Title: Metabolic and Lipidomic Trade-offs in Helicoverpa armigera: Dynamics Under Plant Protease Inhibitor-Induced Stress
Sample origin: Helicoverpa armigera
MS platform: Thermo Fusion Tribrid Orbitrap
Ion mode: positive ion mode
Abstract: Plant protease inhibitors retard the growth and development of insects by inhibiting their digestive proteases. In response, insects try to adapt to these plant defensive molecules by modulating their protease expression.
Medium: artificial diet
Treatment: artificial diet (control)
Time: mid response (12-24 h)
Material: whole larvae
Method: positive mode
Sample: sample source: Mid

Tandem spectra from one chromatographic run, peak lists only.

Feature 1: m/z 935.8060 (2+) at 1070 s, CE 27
1770.672 (14), 1709.146 (13), 1388.376 (16), 671.935 (14), 511.787 (13), 420.882 (14)
420.650 (12), 362.924 (25), 283.763 (13), 231.401 (12), 226.950 (100), 173.500 (45)
158.963 (35), 148.848 (33), 148.836 (27), 148.826 (13), 123.791 (12), 122.893 (11)
120.221 (13), 115.742 (12), 104.027 (13), 90.976 (27)

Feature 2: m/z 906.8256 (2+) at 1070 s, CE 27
1389.318 (2), 1311.645 (2), 634.870 (3), 605.545 (2), 566.886 (8), 498.898 (12)
430.911 (80), 362.950 (3), 362.924 (87), 305.582 (2), 294.936 (11), 226.950 (100)
216.225 (1), 199.267 (2), 192.902 (1), 173.500 (4), 158.963 (13), 132.801 (1)
108.965 (1), 90.976 (6), 80.992 (1), 78.547 (1)

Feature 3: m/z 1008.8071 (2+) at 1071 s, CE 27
1737.709 (9), 1706.600 (8), 1040.794 (10), 702.851 (10), 566.883 (14), 458.690 (8)
430.911 (25), 405.970 (11), 405.868 (8), 405.829 (8), 362.925 (34), 247.975 (8)
238.475 (8), 226.950 (84), 210.820 (7), 202.475 (8), 173.499 (100), 158.963 (31)
128.761 (7), 116.091 (7), 90.976 (21), 84.516 (7)

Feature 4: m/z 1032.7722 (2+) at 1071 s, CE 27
1298.915 (9), 762.059 (9), 588.983 (10), 556.856 (21), 512.767 (8), 488.869 (26)
430.912 (24), 420.881 (56), 413.862 (9), 405.961 (9), 405.929 (8), 405.894 (17)
364.374 (8), 362.924 (32), 352.895 (32), 226.950 (49), 217.594 (9), 216.923 (10)
173.502 (100), 111.086 (9), 109.925 (8), 102.579 (8)

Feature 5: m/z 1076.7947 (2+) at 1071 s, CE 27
1433.649 (10), 1373.647 (12), 1355.824 (10), 858.972 (9), 702.858 (11), 430.911 (14)
406.528 (10), 362.924 (23), 226.950 (100), 204.583 (9), 199.559 (9), 173.506 (38)
173.496 (60), 158.963 (35), 119.973 (9), 115.551 (9), 113.116 (9), 90.976 (25)
79.095 (8)

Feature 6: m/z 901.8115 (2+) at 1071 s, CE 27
1363.036 (13), 720.141 (14), 663.261 (14), 627.351 (14), 624.845 (12), 621.481 (19)
604.533 (42), 603.531 (31), 602.519 (83), 601.512 (31), 502.959 (13), 430.911 (17)
406.807 (14), 406.776 (14), 406.734 (16), 226.950 (79), 184.072 (12), 173.503 (100)
173.494 (16), 166.691 (13), 158.963 (43), 90.976 (26)

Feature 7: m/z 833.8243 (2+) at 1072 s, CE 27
1317.354 (9), 1293.859 (9), 462.377 (9), 430.912 (18), 420.884 (19), 407.315 (13)
407.257 (9), 362.924 (16), 352.895 (18), 273.314 (10), 266.477 (10), 226.950 (100)
223.034 (10), 184.072 (15), 173.506 (20), 173.497 (49), 160.205 (9), 158.963 (32)
151.786 (9), 127.568 (10), 100.096 (9), 90.976 (18)

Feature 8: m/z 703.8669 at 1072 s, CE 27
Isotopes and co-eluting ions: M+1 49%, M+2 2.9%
619.112 (3), 571.196 (3), 430.910 (5), 406.848 (4), 406.817 (3), 406.785 (3)
389.965 (3), 363.928 (5), 362.925 (8), 294.936 (3), 227.953 (31), 226.950 (100)
210.228 (3), 198.198 (3), 193.855 (3), 184.072 (31), 158.963 (19), 133.085 (3)
114.865 (3), 109.867 (3), 90.976 (14), 89.059 (3)

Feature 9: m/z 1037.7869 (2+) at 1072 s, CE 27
1795.077 (19), 1438.013 (18), 1123.237 (20), 1029.174 (20), 265.077 (17), 235.552 (15)
226.950 (100), 204.354 (19), 203.714 (16), 173.498 (48), 160.499 (17), 158.963 (19)
148.860 (21), 148.850 (27), 148.838 (27), 148.828 (28), 116.500 (17), 90.976 (35)
88.976 (14), 84.935 (14)

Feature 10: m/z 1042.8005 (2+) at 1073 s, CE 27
718.482 (3), 683.595 (3), 677.060 (3), 656.493 (3), 634.869 (4), 566.884 (19)
543.715 (3), 498.897 (33), 430.911 (100), 379.061 (3), 362.923 (64), 331.586 (3)
294.937 (8), 226.950 (60), 174.164 (2), 173.501 (32), 167.820 (2), 158.963 (10)
133.694 (3), 111.098 (2), 105.150 (2), 90.976 (5)

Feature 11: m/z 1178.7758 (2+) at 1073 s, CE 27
1445.683 (8), 1390.142 (9), 1311.548 (8), 885.760 (11), 702.858 (14), 697.430 (8)
634.872 (18), 566.886 (38), 498.897 (52), 430.911 (100), 406.926 (10), 406.899 (13)
406.867 (9), 362.924 (82), 226.950 (77), 173.502 (62), 161.700 (8), 158.963 (27)
113.983 (7), 90.976 (9), 79.166 (9), 76.050 (8)

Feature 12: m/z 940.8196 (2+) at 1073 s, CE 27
1685.342 (6), 1373.992 (6), 718.796 (7), 566.886 (17), 498.897 (13), 430.911 (30)
406.558 (6), 406.492 (7), 406.391 (6), 362.924 (28), 257.113 (6), 226.950 (100)
173.507 (14), 173.497 (47), 170.801 (6), 158.963 (44), 151.344 (6), 143.285 (6)
130.371 (6), 129.235 (7), 90.976 (20), 75.379 (6)

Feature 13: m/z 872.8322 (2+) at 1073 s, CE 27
804.548 (6), 745.475 (5), 702.863 (2), 621.483 (3), 599.500 (17), 575.499 (32)
566.889 (5), 498.899 (7), 430.911 (18), 408.309 (3), 408.279 (3), 362.924 (18)
294.937 (3), 263.237 (4), 226.950 (45), 187.194 (3), 184.072 (100), 173.499 (11)
158.963 (21), 133.085 (4), 90.976 (12), 89.059 (3)

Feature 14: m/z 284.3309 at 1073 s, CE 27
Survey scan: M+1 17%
284.329 (100), 147.997 (1), 80.947 (1)

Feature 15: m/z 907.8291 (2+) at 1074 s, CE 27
1152.585 (7), 1136.015 (8), 943.820 (8), 672.959 (7), 566.884 (8), 431.914 (29)
430.911 (47), 406.450 (9), 394.924 (7), 363.927 (23), 362.923 (53), 294.937 (7)
227.953 (17), 226.950 (100), 221.199 (7), 206.851 (8), 173.505 (37), 173.495 (27)
158.963 (22), 118.803 (9), 92.588 (8), 90.976 (12)

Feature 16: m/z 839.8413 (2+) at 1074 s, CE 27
694.446 (6), 498.897 (13), 431.914 (32), 430.911 (46), 406.087 (6), 406.057 (5)
406.013 (7), 363.928 (27), 362.923 (52), 310.494 (5), 294.937 (8), 227.953 (20)
226.950 (100), 207.049 (5), 173.500 (59), 159.220 (5), 158.963 (20), 144.056 (5)
102.061 (5), 93.821 (5), 90.976 (9), 78.163 (5)

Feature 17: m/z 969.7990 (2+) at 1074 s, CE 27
1922.667 (8), 1488.652 (9), 1365.926 (9), 874.163 (11), 644.663 (8), 420.883 (11)
405.852 (10), 362.925 (14), 282.958 (9), 226.950 (49), 173.498 (100), 158.963 (26)
117.667 (8), 114.001 (7), 103.656 (7), 96.056 (7), 94.878 (8), 90.976 (10)
85.092 (7), 79.510 (8), 75.841 (8)

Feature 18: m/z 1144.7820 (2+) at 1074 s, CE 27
430.910 (30), 429.505 (17), 406.190 (15), 402.657 (14), 390.997 (15), 362.924 (37)
304.317 (14), 226.950 (92), 202.177 (17), 178.894 (16), 173.505 (79), 173.496 (100)
158.962 (31), 131.130 (16), 94.413 (13), 90.976 (21)

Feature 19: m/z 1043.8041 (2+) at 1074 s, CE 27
630.126 (11), 498.897 (17), 431.915 (34), 430.911 (52), 363.928 (16), 362.924 (55)
226.950 (100), 181.478 (12), 173.505 (24), 159.508 (13), 158.963 (22), 148.860 (20)
148.849 (23), 148.839 (21), 148.828 (15), 110.980 (11), 109.127 (12), 109.023 (12)
90.976 (19)

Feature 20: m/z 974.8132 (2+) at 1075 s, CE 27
1693.024 (2), 1384.738 (2), 1111.036 (2), 634.873 (3), 611.182 (2), 566.886 (8)
498.898 (20), 430.911 (100), 419.746 (2), 362.962 (2), 362.924 (77), 294.937 (12)
294.921 (2), 258.437 (2), 226.950 (72), 173.504 (13), 173.494 (5), 158.963 (12)
122.792 (2), 102.409 (2), 92.368 (2), 90.976 (7)

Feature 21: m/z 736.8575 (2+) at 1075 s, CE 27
1451.747 (3), 886.960 (3), 671.617 (3), 566.886 (5), 498.899 (6), 464.807 (6)
430.911 (35), 370.673 (3), 362.924 (35), 313.144 (2), 294.937 (7), 226.950 (100)
222.968 (2), 197.958 (3), 173.507 (5), 173.498 (23), 158.963 (24), 120.961 (3)
90.976 (18), 83.481 (2), 81.822 (3), 78.285 (3)

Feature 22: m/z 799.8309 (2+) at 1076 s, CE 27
1540.725 (11), 1486.351 (11), 1304.441 (11), 875.068 (10), 604.632 (10), 602.610 (11)
572.143 (11), 556.860 (11), 525.472 (12), 430.911 (20), 420.881 (20), 417.160 (11)
362.924 (20), 352.894 (13), 226.950 (100), 221.650 (10), 216.921 (11), 184.072 (35)
173.505 (39), 173.496 (41), 158.963 (32), 90.976 (27)

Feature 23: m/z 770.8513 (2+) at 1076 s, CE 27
566.885 (2), 498.899 (2), 430.911 (31), 362.924 (53), 294.937 (10), 226.950 (100)
184.072 (2), 173.497 (3), 158.963 (11), 90.976 (6)

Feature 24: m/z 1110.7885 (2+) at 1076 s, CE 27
1665.625 (5), 1033.449 (5), 842.356 (5), 634.872 (6), 572.629 (5), 566.886 (30)
498.898 (42), 489.227 (5), 430.911 (100), 362.923 (58), 272.232 (4), 226.950 (67)
173.499 (17), 158.963 (14), 147.873 (4), 126.098 (4), 90.976 (7), 79.809 (3)
77.297 (4)

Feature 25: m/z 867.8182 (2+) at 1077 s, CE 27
1616.949 (14), 1569.941 (13), 711.816 (14), 556.853 (16), 548.566 (13), 464.029 (15)
435.153 (13), 430.912 (19), 424.830 (13), 420.884 (16), 406.720 (17), 406.693 (20)
406.663 (13), 362.924 (29), 352.896 (18), 265.457 (13), 226.950 (100), 173.503 (98)
173.494 (18), 158.963 (38), 90.976 (39), 77.542 (13)

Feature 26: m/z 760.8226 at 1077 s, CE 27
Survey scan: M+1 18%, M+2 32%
420.884 (2), 352.895 (6), 226.950 (22), 216.921 (11), 186.077 (1), 185.076 (3)
184.072 (100), 158.963 (2), 133.085 (1), 90.976 (1), 89.059 (2), 86.096 (3)

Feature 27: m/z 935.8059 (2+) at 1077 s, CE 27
1246.081 (9), 1210.776 (10), 1195.726 (9), 785.441 (10), 725.889 (9), 405.978 (10)
405.862 (10), 405.752 (9), 388.122 (9), 362.925 (16), 278.105 (9), 233.057 (9)
226.950 (46), 173.507 (14), 173.498 (100), 158.963 (22), 148.271 (11), 126.702 (10)
103.224 (10), 90.976 (16), 90.171 (10), 83.279 (9)

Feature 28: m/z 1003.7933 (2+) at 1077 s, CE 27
1999.650 (17), 839.209 (11), 617.301 (12), 406.002 (15), 405.945 (18), 405.910 (14)
362.925 (15), 311.531 (11), 226.950 (59), 218.009 (10), 173.506 (34), 173.497 (100)
169.643 (13), 158.963 (30), 121.276 (9), 96.857 (10), 90.976 (13)

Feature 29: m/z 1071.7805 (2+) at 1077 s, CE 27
1492.586 (11), 1454.182 (8), 1238.938 (8), 702.948 (11), 565.010 (8), 474.303 (9)
406.357 (11), 406.319 (11), 406.286 (8), 378.325 (7), 362.924 (9), 287.232 (9)
247.051 (7), 234.784 (8), 232.619 (8), 226.950 (49), 196.713 (8), 173.500 (100)
158.963 (16), 114.455 (7), 93.883 (9), 85.824 (7)

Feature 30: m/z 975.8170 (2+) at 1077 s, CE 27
1793.739 (12), 1146.482 (14), 603.875 (10), 546.230 (10), 499.901 (22), 498.897 (16)
431.914 (33), 430.912 (75), 406.016 (15), 405.949 (11), 405.821 (13), 363.928 (19)
362.924 (70), 227.953 (15), 226.950 (100), 173.506 (36), 173.497 (96), 160.476 (10)
158.963 (28), 155.397 (10), 121.738 (10), 90.976 (15)

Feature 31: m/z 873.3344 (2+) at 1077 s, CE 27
805.546 (3), 702.859 (4), 634.872 (3), 600.501 (4), 599.498 (5), 576.503 (6)
575.500 (13), 566.883 (7), 498.899 (16), 495.116 (3), 430.911 (42), 407.650 (3)
362.924 (41), 227.953 (6), 226.950 (100), 184.072 (30), 173.503 (19), 158.963 (33)
147.848 (4), 123.185 (3), 106.945 (3), 90.976 (24)

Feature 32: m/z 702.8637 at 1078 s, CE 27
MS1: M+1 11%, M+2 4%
430.911 (3), 362.924 (13), 294.937 (4), 226.950 (100), 158.963 (14), 90.976 (7)

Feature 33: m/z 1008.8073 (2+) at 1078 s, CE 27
1729.127 (8), 961.146 (7), 873.450 (7), 702.863 (8), 687.086 (7), 537.177 (7)
505.633 (7), 498.899 (7), 487.742 (8), 430.911 (30), 408.095 (9), 408.068 (11)
362.924 (23), 287.438 (8), 267.785 (7), 251.378 (6), 226.950 (100), 173.502 (28)
158.963 (34), 140.300 (6), 90.976 (23), 90.048 (7)

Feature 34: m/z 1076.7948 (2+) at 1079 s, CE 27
1871.462 (11), 1794.842 (11), 892.584 (13), 630.808 (10), 628.120 (10), 439.097 (10)
430.912 (33), 413.077 (10), 407.020 (14), 406.988 (13), 406.947 (10), 362.924 (31)
318.714 (10), 257.009 (10), 226.950 (100), 197.332 (10), 195.457 (10), 194.181 (9)
173.505 (38), 173.496 (39), 158.963 (41), 90.976 (13)

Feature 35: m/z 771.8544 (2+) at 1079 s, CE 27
1440.903 (5), 959.448 (5), 658.823 (4), 431.915 (13), 430.910 (21), 406.156 (5)
406.075 (5), 406.044 (6), 363.927 (24), 362.946 (5), 362.923 (39), 294.938 (6)
287.775 (5), 227.953 (30), 226.950 (100), 184.072 (14), 181.952 (4), 173.501 (51)
158.963 (22), 133.085 (7), 98.778 (4), 90.976 (15)

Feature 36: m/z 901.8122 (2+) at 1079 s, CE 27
938.551 (9), 731.253 (11), 604.534 (20), 603.531 (12), 602.518 (45), 430.911 (13)
421.044 (9), 405.962 (13), 405.892 (8), 405.855 (8), 362.924 (13), 226.950 (69)
214.032 (8), 184.072 (16), 173.498 (100), 172.969 (9), 158.963 (30), 130.518 (9)
94.796 (9), 90.976 (19), 85.943 (8), 85.777 (8)

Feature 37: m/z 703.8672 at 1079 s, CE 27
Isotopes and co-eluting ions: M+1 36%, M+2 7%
559.762 (3), 533.941 (3), 439.361 (3), 430.910 (4), 363.928 (8), 362.923 (13)
227.953 (33), 226.950 (100), 184.072 (31), 162.794 (3), 158.963 (19), 90.976 (12)
90.908 (3), 89.059 (5), 85.981 (3)

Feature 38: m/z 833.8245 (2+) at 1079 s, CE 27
1409.519 (14), 1374.889 (15), 1320.651 (13), 624.844 (23), 447.632 (14), 430.913 (18)
420.882 (22), 362.925 (19), 352.897 (19), 289.135 (13), 226.950 (100), 216.921 (19)
184.072 (15), 173.505 (22), 173.496 (25), 158.963 (36), 157.982 (12), 148.864 (21)
148.853 (18), 148.844 (32), 148.831 (20), 90.976 (21)

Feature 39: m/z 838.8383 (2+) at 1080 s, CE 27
1595.416 (1), 1444.369 (1), 1410.947 (1), 821.852 (1), 743.009 (1), 634.875 (1)
570.755 (1), 566.885 (5), 498.898 (12), 430.911 (72), 389.323 (1), 362.924 (84)
294.936 (11), 270.714 (1), 226.950 (100), 173.502 (10), 158.963 (11), 96.537 (1)
90.976 (7)

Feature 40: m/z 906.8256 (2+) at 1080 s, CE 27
1536.952 (2), 898.933 (2), 764.926 (1), 698.857 (1), 687.225 (2), 566.882 (6)
549.251 (1), 498.897 (14), 430.911 (75), 405.822 (2), 405.789 (2), 405.757 (2)
405.718 (1), 405.621 (1), 362.924 (86), 336.488 (1), 294.937 (9), 226.950 (100)
173.504 (11), 173.495 (6), 158.963 (14), 90.976 (8)

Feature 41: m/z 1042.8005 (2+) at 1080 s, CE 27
1967.253 (3), 1654.866 (3), 1485.909 (3), 634.872 (7), 566.885 (18), 544.854 (3)
498.898 (37), 430.911 (100), 405.821 (4), 405.769 (4), 405.737 (3), 405.703 (4)
405.670 (3), 405.567 (4), 384.675 (3), 362.924 (73), 294.936 (6), 226.950 (73)
173.505 (18), 173.496 (20), 158.963 (11), 90.976 (7)

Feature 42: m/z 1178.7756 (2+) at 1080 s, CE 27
1895.634 (9), 1796.111 (8), 1764.889 (8), 1696.516 (11), 1415.025 (8), 1318.872 (8)
1139.050 (8), 732.628 (8), 702.859 (11), 634.873 (29), 566.886 (45), 551.887 (8)
498.898 (49), 467.512 (8), 430.910 (100), 406.493 (11), 362.924 (53), 298.544 (9)
226.950 (73), 173.501 (83), 158.963 (17), 90.976 (9)

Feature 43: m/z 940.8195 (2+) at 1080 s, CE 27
1834.004 (6), 1813.305 (8), 1006.542 (6), 745.487 (6), 687.159 (6), 634.880 (6)
566.889 (9), 498.900 (8), 430.910 (40), 406.958 (8), 406.929 (8), 362.925 (40)
226.950 (100), 215.654 (6), 183.087 (6), 173.502 (52), 163.272 (7), 158.963 (34)
119.946 (6), 93.963 (5), 91.354 (6), 90.976 (15)

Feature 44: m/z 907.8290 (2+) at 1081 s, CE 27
1697.290 (9), 721.163 (7), 442.319 (8), 431.914 (29), 430.911 (50), 406.758 (9)
406.722 (11), 406.679 (8), 363.928 (29), 362.924 (58), 323.046 (7), 294.937 (12)
260.097 (7), 227.954 (22), 226.950 (100), 217.514 (7), 190.468 (7), 173.502 (66)
158.963 (28), 139.571 (8), 95.217 (6), 90.976 (12)

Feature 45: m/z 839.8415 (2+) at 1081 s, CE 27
1636.886 (7), 1581.268 (8), 685.619 (7), 519.798 (7), 498.893 (6), 431.915 (29)
430.910 (47), 405.933 (8), 368.674 (7), 363.927 (28), 362.924 (49), 321.850 (7)
295.942 (7), 294.938 (14), 273.726 (7), 227.953 (19), 226.950 (100), 173.505 (39)
173.496 (43), 158.963 (19), 90.976 (9), 85.969 (6)

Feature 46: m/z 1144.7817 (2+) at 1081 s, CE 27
1999.937 (22), 1523.865 (13), 1313.507 (18), 750.988 (12), 720.404 (13), 431.839 (16)
430.912 (16), 428.036 (12), 410.281 (17), 362.923 (28), 226.950 (100), 223.723 (14)
216.426 (12), 173.507 (12), 173.499 (44), 164.525 (12), 158.963 (29), 90.976 (15)

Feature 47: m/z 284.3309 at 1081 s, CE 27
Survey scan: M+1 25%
284.329 (100), 136.891 (1), 76.025 (1)

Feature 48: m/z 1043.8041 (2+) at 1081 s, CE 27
1517.362 (21), 498.895 (23), 486.417 (20), 431.915 (76), 430.912 (68), 424.572 (17)
421.615 (20), 407.921 (27), 389.296 (19), 363.928 (36), 362.924 (62), 348.357 (17)
226.950 (100), 212.103 (20), 205.685 (18), 173.506 (32), 173.497 (92), 158.963 (41)
151.302 (17), 124.214 (18), 112.801 (17), 77.584 (17)

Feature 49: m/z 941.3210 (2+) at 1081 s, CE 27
770.842 (4), 691.589 (4), 665.747 (5), 634.872 (4), 566.887 (9), 537.596 (5)
498.898 (7), 492.991 (4), 430.910 (38), 408.348 (7), 362.924 (29), 307.700 (5)
241.011 (4), 226.950 (100), 223.624 (5), 212.426 (5), 173.497 (21), 158.963 (27)
106.920 (4), 104.456 (5), 96.898 (4), 90.976 (17)
